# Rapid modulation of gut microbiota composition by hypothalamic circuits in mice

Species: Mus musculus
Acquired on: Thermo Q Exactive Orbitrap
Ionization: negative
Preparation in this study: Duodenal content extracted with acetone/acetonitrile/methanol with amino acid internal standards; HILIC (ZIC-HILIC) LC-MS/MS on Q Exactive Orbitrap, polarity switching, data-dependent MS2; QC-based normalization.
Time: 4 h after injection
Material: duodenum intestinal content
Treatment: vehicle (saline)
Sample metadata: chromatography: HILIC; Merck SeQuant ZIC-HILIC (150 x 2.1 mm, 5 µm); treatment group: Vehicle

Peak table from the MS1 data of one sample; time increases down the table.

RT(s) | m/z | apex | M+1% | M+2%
34 | 92.9287 | 4.3e5 | - | -
34 | 116.9298 | 4.3e5 | - | -
34 | 102.9578 | 1.4e5 | - | -
34 | 130.9585 | 1.3e5 | - | -
34 | 152.8848 | 6.6e4 | - | -
34 | 183.0566 | 5.9e4 | - | -
34 | 178.8430 | 2.4e4 | - | -
37 | 132.8691 | 8.8e5 | - | -
37 | 82.9723 | 4.0e5 | - | -
37 | 137.9191 | 1.5e5 | - | -
37 | 221.9032 | 1.3e5 | - | -
37 | 226.9965 | 5.2e4 | - | -
37 | 223.9004 | 5.0e4 | - | -
37 | 118.9320 | 4.4e4 | - | -
37 | 107.9950 | 4.3e4 | - | -
37 | 152.9970 | 3.5e4 | - | -
37 | 182.8977 | 3.1e4 | - | -
37 | 123.9357 | 2.8e4 | - | -
37 | 228.9003 | 2.1e4 | - | -
41 | 80.9752 | 8.6e5 | - | -
41 | 191.9948 | 6.4e4 | - | -
41 | 84.9436 | 3.4e4 | - | -
41 | 155.0474 | 3.1e4 | - | -
44 | 132.9930 | 6.8e5 | - | -
44 | 83.0255 | 3.8e5 | - | -
44 | 182.9989 | 2.8e5 | - | -
44 | 229.0064 | 2.0e5 | - | -
44 | 93.0101 | 9.8e4 | - | -
44 | 229.0130 | 6.6e4 | - | -
44 | 91.0139 | 4.0e4 | - | -
44 | 229.0885 | 3.3e4 | - | -
44 | 244.9854 | 3.2e4 | - | -
44 | 118.0241 | 2.7e4 | - | -
47 | 405.1952 | 2.3e5 | - | -
47 | 138.8613 | 5.0e4 | - | -
54 | 361.2025 | 6.5e5 | - | -
54 | 347.1868 | 2.5e5 | - | -
54 | 333.1708 | 1.6e5 | - | -
54 | 283.2641 | 1.1e5 | - | -
54 | 353.2702 | 9.8e4 | - | -
57 | 389.2006 | 7.7e5 | - | -
57 | 375.2756 | 5.3e5 | 23 | -
57 | 391.1789 | 4.7e5 | 21 | -
57 | 393.1929 | 4.0e5 | - | -
57 | 407.2113 | 3.7e5 | - | -
57 | 327.2180 | 3.6e5 | - | -
57 | 377.1981 | 2.9e5 | - | -
57 | 493.3171 | 2.6e5 | - | -
57 | 363.1816 | 2.0e5 | - | -
57 | 379.2138 | 1.5e5 | - | -
57 | 365.2468 | 1.1e5 | - | -
57 | 349.1661 | 1.0e5 | - | -
57 | 79.9567 | 9.0e4 | - | -
57 | 79.9556 | 5.4e4 | - | -
60 | 349.2415 | 8.5e5 | - | -
60 | 375.1850 | 4.8e5 | - | -
60 | 158.9921 | 1.6e5 | - | -
60 | 91.9907 | 1.0e5 | - | -
60 | 129.0400 | 3.7e4 | - | -
60 | 102.0206 | 3.5e4 | - | -
64 | 510.2525 | 3.7e5 | 31 | -
64 | 515.2664 | 3.4e5 | - | -
64 | 277.1226 | 3.0e5 | - | -
64 | 377.1598 | 2.4e5 | - | -
64 | 96.0100 | 1.9e5 | - | -
64 | 124.5756 | 1.5e5 | - | -
64 | 91.0275 | 1.5e5 | - | -
64 | 90.9903 | 4.6e4 | - | -
64 | 403.1822 | 2.9e4 | - | -
67 | 331.1222 | 7.1e5 | - | -
67 | 235.0257 | 4.9e5 | - | -
67 | 313.0992 | 2.3e5 | - | -
67 | 484.2734 | 9.6e4 | - | -
67 | 126.0210 | 6.4e4 | - | -
67 | 115.0050 | 6.2e4 | - | -
71 | 141.9249 | 6.0e5 | - | -
71 | 315.1273 | 5.7e5 | - | -
71 | 257.1758 | 5.1e5 | - | -
71 | 138.0209 | 4.3e5 | - | -
71 | 185.0828 | 3.2e5 | - | -
71 | 121.0057 | 3.1e5 | - | -
71 | 340.1186 | 2.8e5 | - | -
71 | 132.0501 | 1.4e5 | - | -
71 | 395.2081 | 1.4e5 | - | -
71 | 136.0528 | 6.8e4 | - | -
74 | 148.0450 | 6.1e5 | 13 | -
74 | 281.0989 | 4.1e5 | - | -
74 | 159.1037 | 3.5e5 | - | -
74 | 355.3219 | 3.3e5 | - | -
74 | 381.3376 | 3.0e5 | - | -
74 | 255.1602 | 2.5e5 | - | -
74 | 327.2905 | 2.4e5 | - | -
74 | 126.9304 | 1.6e5 | - | -
74 | 118.0173 | 1.4e5 | - | -
74 | 109.0420 | 8.9e4 | - | -
74 | 448.2187 | 6.3e4 | - | -
74 | 885.5523 | 3.8e4 | - | -
77 | 134.0009 | 4.2e5 | - | -
77 | 329.2334 | 4.0e5 | - | -
77 | 218.9656 | 3.6e5 | - | -
77 | 101.0255 | 3.2e5 | - | -
77 | 471.3113 | 1.8e5 | - | -
77 | 436.2552 | 1.8e5 | - | -
77 | 215.1294 | 1.7e5 | - | -
77 | 369.2285 | 1.6e5 | - | -
77 | 517.3159 | 1.5e5 | - | -
77 | 79.9575 | 1.1e5 | - | -
77 | 126.9063 | 9.1e4 | - | -
77 | 63.9925 | 7.0e4 | - | -
77 | 110.9771 | 6.9e4 | - | -
81 | 201.1139 | 8.0e5 | - | -
81 | 185.1191 | 7.8e5 | - | -
81 | 137.0256 | 7.5e5 | - | -
81 | 373.2598 | 7.0e5 | - | -
81 | 113.0258 | 5.8e5 | - | -
81 | 127.0414 | 4.6e5 | - | -
81 | 285.1706 | 4.4e5 | - | -
81 | 159.0674 | 3.5e5 | - | -
81 | 211.0982 | 3.2e5 | - | -
81 | 387.2390 | 3.0e5 | - | -
81 | 145.0882 | 2.9e5 | - | -
81 | 61.9863 | 2.4e5 | - | -
81 | 371.2441 | 2.1e5 | - | -
81 | 349.2022 | 1.8e5 | - | -
81 | 501.3207 | 1.8e5 | - | -
81 | 348.1668 | 1.6e5 | - | -
81 | 495.3322 | 1.6e5 | - | -
81 | 383.2074 | 1.1e5 | - | -
81 | 533.3114 | 6.7e4 | - | -
81 | 164.0728 | 4.7e4 | - | -
84 | 293.1791 | 7.7e5 | - | -
84 | 375.2755 | 7.5e5 | 17 | -
84 | 389.2549 | 6.3e5 | - | -
84 | 144.9246 | 5.8e5 | - | -
84 | 287.0360 | 5.6e5 | - | -
84 | 133.0154 | 4.3e5 | - | -
84 | 162.8403 | 3.5e5 | - | -
84 | 160.8431 | 3.3e5 | - | -
84 | 173.0829 | 3.1e5 | - | -
84 | 283.1549 | 2.2e5 | - | -
84 | 134.8959 | 2.2e5 | - | -
84 | 100.9346 | 2.1e5 | - | -
84 | 91.0082 | 2.1e5 | - | -
84 | 94.0054 | 1.7e5 | - | -
84 | 365.1973 | 1.2e5 | - | -
84 | 135.0213 | 9.3e4 | - | -
84 | 150.9927 | 7.3e4 | - | -
84 | 72.9933 | 6.4e4 | - | -
84 | 136.0164 | 5.1e4 | - | -
84 | 209.0495 | 4.9e4 | - | -
87 | 188.0935 | 7.7e5 | - | -
87 | 144.0677 | 6.7e5 | - | -
87 | 175.0984 | 6.1e5 | - | -
87 | 161.0466 | 5.5e5 | - | -
87 | 235.0648 | 5.1e5 | - | -
87 | 195.0339 | 4.3e5 | - | -
87 | 156.0676 | 2.0e5 | - | -
87 | 126.0321 | 5.0e4 | - | -
90 | 311.1684 | 7.1e5 | - | -
90 | 176.0394 | 5.5e5 | - | -
90 | 409.1903 | 5.4e5 | - | -
90 | 116.9084 | 5.1e5 | - | -
90 | 157.0517 | 4.9e5 | - | -
90 | 391.1794 | 4.3e5 | - | -
90 | 138.9718 | 4.1e5 | - | -
90 | 118.9053 | 4.1e5 | - | -
90 | 79.9566 | 3.5e5 | - | -
90 | 87.0092 | 3.4e5 | - | -
90 | 217.1085 | 2.9e5 | - | -
90 | 125.0018 | 2.8e5 | - | -
90 | 204.0670 | 2.6e5 | - | -
90 | 495.2957 | 2.5e5 | - | -
90 | 243.1237 | 2.5e5 | - | -
90 | 151.0411 | 2.3e5 | - | -
90 | 183.0052 | 2.3e5 | - | -
90 | 187.0620 | 1.8e5 | - | -
94 | 175.0620 | 5.6e5 | - | -
94 | 393.1949 | 5.6e5 | 21 | -
94 | 235.0283 | 5.5e5 | - | -
94 | 449.2217 | 3.5e5 | - | -
94 | 583.2949 | 3.3e5 | - | -
94 | 251.0592 | 2.1e5 | - | -
94 | 279.0909 | 1.5e5 | - | -
97 | 363.0181 | 6.8e5 | - | -
97 | 188.9505 | 5.6e5 | - | -
97 | 340.2247 | 2.4e5 | - | -
97 | 89.0176 | 1.7e5 | - | -
97 | 142.0521 | 1.7e5 | - | -
97 | 353.0342 | 1.6e5 | - | -
97 | 154.9998 | 1.3e5 | - | -
97 | 144.9610 | 7.2e4 | - | -
100 | 260.0230 | 5.5e5 | - | -
100 | 261.0072 | 4.3e5 | - | -
100 | 147.0133 | 3.9e5 | - | -
100 | 236.0051 | 3.9e5 | - | -
100 | 471.2420 | 3.1e5 | - | -
100 | 171.0307 | 1.2e5 | - | -
103 | 132.8691 | 8.7e5 | - | -
103 | 128.9343 | 8.5e5 | - | -
103 | 187.0255 | 5.2e5 | - | -
103 | 401.2186 | 4.5e5 | - | -
103 | 174.0781 | 3.3e5 | - | -
103 | 136.8643 | 2.4e5 | - | -
103 | 116.0366 | 2.2e5 | - | -
103 | 189.0777 | 2.0e5 | - | -
103 | 427.1995 | 1.8e5 | - | -
103 | 495.3324 | 4.4e4 | - | -
107 | 133.0518 | 7.1e5 | - | -
107 | 188.0936 | 6.8e5 | - | -
107 | 71.0139 | 6.4e5 | - | -
107 | 273.0374 | 3.9e5 | - | -
107 | 275.0232 | 3.0e5 | - | -
107 | 465.3222 | 2.4e5 | - | -
107 | 84.0096 | 2.4e5 | - | -
107 | 243.9680 | 2.2e5 | - | -
107 | 492.2783 | 1.5e5 | - | -
107 | 275.0348 | 1.5e5 | - | -
107 | 89.0354 | 7.8e4 | - | -
113 | 480.2788 | 5.4e5 | 35 | -
113 | 274.0387 | 5.2e5 | - | -
113 | 277.0593 | 5.0e5 | - | -
113 | 629.3345 | 4.7e5 | - | -
113 | 269.0244 | 4.1e5 | - | -
113 | 346.1696 | 4.1e5 | - | -
113 | 545.2778 | 3.8e5 | - | -
113 | 366.1019 | 3.3e5 | - | -
113 | 418.2270 | 1.6e5 | - | -
113 | 517.2825 | 9.8e4 | - | -
113 | 149.0480 | 6.9e4 | - | -
116 | 222.0121 | 7.2e5 | - | -
116 | 180.8798 | 4.7e5 | - | -
116 | 193.0182 | 4.0e5 | - | -
116 | 529.2832 | 3.2e5 | - | -
116 | 309.1013 | 2.3e5 | - | -
116 | 416.2115 | 1.6e5 | - | -
116 | 148.9917 | 1.6e5 | - | -
116 | 780.2191 | 9.4e4 | - | -
119 | 387.2024 | 8.5e5 | 20 | -
119 | 75.0088 | 7.9e5 | 10 | -
119 | 223.0096 | 7.0e5 | - | -
119 | 165.0427 | 1.2e5 | - | -
123 | 124.9893 | 7.6e5 | - | -
123 | 231.9924 | 7.0e5 | - | -
123 | 291.0356 | 6.9e5 | - | -
123 | 101.0255 | 3.1e5 | - | -
123 | 469.2802 | 2.7e5 | - | -
123 | 385.0198 | 2.7e5 | - | -
123 | 60.2541 | 2.5e5 | - | -
123 | 888.6798 | 2.0e5 | - | -
123 | 235.0650 | 1.4e5 | - | -
123 | 593.2453 | 1.3e5 | - | -
123 | 259.0046 | 1.1e5 | - | -
123 | 427.2564 | 9.1e4 | - | -
123 | 73.9708 | 8.6e4 | - | -
126 | 478.3167 | 7.0e5 | 30 | -
126 | 290.0517 | 6.0e5 | - | -
126 | 155.8753 | 3.3e5 | - | -
126 | 157.0151 | 2.9e5 | - | -
126 | 300.9523 | 1.9e5 | - | -
126 | 383.1711 | 1.7e5 | - | -
126 | 333.9819 | 1.7e5 | - | -
126 | 366.9400 | 1.5e5 | - | -
126 | 531.2985 | 1.5e5 | - | -
126 | 368.9371 | 1.2e5 | - | -
126 | 94.0054 | 9.0e4 | - | -
126 | 617.3344 | 8.0e4 | - | -
129 | 305.0700 | 8.6e5 | - | -
129 | 367.0871 | 5.2e5 | - | -
129 | 631.3502 | 4.9e5 | 43 | -
129 | 442.2302 | 3.0e5 | - | -
129 | 339.0934 | 2.1e5 | - | -
129 | 140.0365 | 7.4e4 | - | -
129 | 302.9495 | 6.7e4 | - | -
133 | 865.5052 | 7.1e5 | 46 | -
133 | 224.0568 | 4.2e5 | - | -
133 | 335.1208 | 1.8e5 | - | -
133 | 841.5048 | 1.6e5 | - | -
133 | 138.0321 | 8.4e4 | - | -
133 | 163.0263 | 5.4e4 | - | -
133 | 374.1645 | 5.3e4 | - | -
136 | 349.0024 | 7.7e5 | - | -
136 | 491.2281 | 7.5e5 | - | -
136 | 203.9977 | 6.8e5 | - | -
136 | 251.0595 | 2.3e5 | - | -
136 | 366.1436 | 2.0e5 | - | -
136 | 645.3288 | 1.8e5 | - | -
136 | 376.1438 | 1.6e5 | - | -
136 | 659.3445 | 1.5e5 | - | -
136 | 515.3052 | 1.0e5 | - | -
136 | 229.0097 | 9.1e4 | - | -
139 | 253.0176 | 7.1e5 | - | -
139 | 202.0728 | 4.5e5 | - | -
139 | 258.0075 | 3.7e5 | - | -
139 | 249.0075 | 3.1e5 | - | -
139 | 229.1195 | 2.7e5 | - | -
139 | 330.1670 | 2.5e5 | - | -
139 | 173.0465 | 1.9e5 | - | -
139 | 215.1040 | 1.6e5 | - | -
139 | 454.2663 | 1.4e5 | - | -
139 | 383.2301 | 1.3e5 | - | -
139 | 275.0705 | 1.2e5 | - | -
139 | 356.1538 | 1.2e5 | - | -
139 | 390.1957 | 1.0e5 | - | -
139 | 397.2458 | 9.7e4 | - | -
139 | 248.0234 | 7.2e4 | - | -
139 | 190.0551 | 6.8e4 | - | -
139 | 411.2616 | 6.6e4 | - | -
143 | 150.9814 | 4.0e5 | - | -
143 | 242.9470 | 4.0e5 | - | -
143 | 388.1802 | 3.8e5 | 19 | -
143 | 289.0199 | 3.6e5 | - | -
143 | 178.0003 | 3.4e5 | - | -
143 | 177.0414 | 3.1e5 | - | -
143 | 298.9995 | 2.4e5 | - | -
143 | 347.1350 | 2.3e5 | - | -
143 | 295.0496 | 2.0e5 | - | -
143 | 174.0780 | 1.5e5 | - | -
143 | 191.0204 | 1.3e5 | - | -
143 | 169.0153 | 1.2e5 | - | -
143 | 90.9816 | 1.2e5 | - | -
143 | 89.0030 | 1.1e5 | - | -
143 | 376.1799 | 1.0e5 | - | -
143 | 149.0289 | 8.0e4 | - | -
143 | 425.1819 | 7.2e4 | - | -
143 | 328.1878 | 7.1e4 | - | -
146 | 429.2131 | 6.7e5 | 27 | -
146 | 132.8691 | 6.0e5 | - | -
146 | 115.0093 | 4.6e5 | - | -
146 | 540.3358 | 3.6e5 | 37 | -
146 | 793.5053 | 3.1e5 | 52 | -
146 | 134.8663 | 3.0e5 | - | -
146 | 196.9671 | 2.8e5 | - | -
146 | 178.9782 | 2.5e5 | - | -
146 | 244.9439 | 2.3e5 | - | -
146 | 223.0576 | 2.0e5 | - | -
146 | 795.5192 | 1.8e5 | - | -
146 | 152.9786 | 1.2e5 | - | -
146 | 172.0274 | 6.8e4 | - | -
146 | 91.0111 | 5.1e4 | - | -
146 | 153.0316 | 4.9e4 | - | -
146 | 106.0058 | 4.7e4 | - | -
146 | 146.0372 | 4.0e4 | - | -
149 | 445.2079 | 3.9e5 | - | -
149 | 293.0513 | 2.9e5 | - | -
149 | 357.1780 | 2.3e5 | - | -
149 | 197.9761 | 2.2e5 | - | -
149 | 136.8643 | 1.7e5 | - | -
149 | 413.2183 | 1.2e5 | - | -
149 | 265.0403 | 9.6e4 | - | -
149 | 165.0315 | 8.9e4 | - | -
149 | 162.8951 | 5.5e4 | - | -
149 | 121.0307 | 4.2e4 | - | -
153 | 379.1391 | 7.5e5 | - | -
153 | 431.2291 | 2.7e5 | 24 | -
153 | 840.4484 | 2.2e5 | - | -
153 | 579.3905 | 1.3e5 | - | -
153 | 237.0255 | 1.2e5 | - | -
153 | 204.9818 | 1.2e5 | - | -
153 | 79.9567 | 1.1e5 | - | -
153 | 137.0002 | 4.8e4 | - | -
156 | 271.0045 | 7.9e5 | - | -
156 | 133.0154 | 6.7e5 | - | -
156 | 190.0187 | 6.4e5 | - | -
156 | 262.0024 | 5.5e5 | - | -
156 | 401.2042 | 5.1e5 | - | -
156 | 181.0550 | 5.0e5 | - | -
156 | 130.9312 | 4.9e5 | - | -
156 | 142.0520 | 4.9e5 | - | -
156 | 83.0255 | 4.5e5 | - | -
156 | 165.0237 | 4.4e5 | - | -
156 | 80.9655 | 4.2e5 | - | -
156 | 538.3198 | 4.1e5 | 39 | -
156 | 723.4988 | 4.1e5 | - | -
156 | 207.0515 | 4.0e5 | - | -
156 | 545.2775 | 3.9e5 | - | -
156 | 169.0516 | 3.9e5 | - | -
156 | 529.2831 | 3.7e5 | 22 | -
156 | 273.0375 | 3.7e5 | - | -
156 | 237.0805 | 3.6e5 | - | -
156 | 254.0153 | 3.0e5 | - | -
156 | 492.2423 | 3.0e5 | 35 | -
156 | 245.9842 | 2.9e5 | - | -
156 | 84.0095 | 2.9e5 | - | -
156 | 223.0651 | 2.9e5 | - | -
156 | 224.0415 | 2.7e5 | - | -
156 | 221.0307 | 2.7e5 | - | -
156 | 103.0047 | 2.5e5 | - | -
156 | 181.0186 | 2.5e5 | - | -
156 | 140.9973 | 2.5e5 | - | -
156 | 427.1977 | 2.2e5 | - | -
156 | 144.9930 | 2.2e5 | - | -
156 | 91.9907 | 2.0e5 | - | -
156 | 82.9465 | 2.0e5 | - | -
156 | 265.1476 | 1.9e5 | - | -
156 | 517.1714 | 1.9e5 | - | -
156 | 154.9997 | 1.9e5 | - | -
156 | 96.0099 | 1.8e5 | - | -
156 | 174.0240 | 1.7e5 | - | -
156 | 144.0677 | 1.5e5 | - | -
156 | 102.0206 | 1.5e5 | - | -
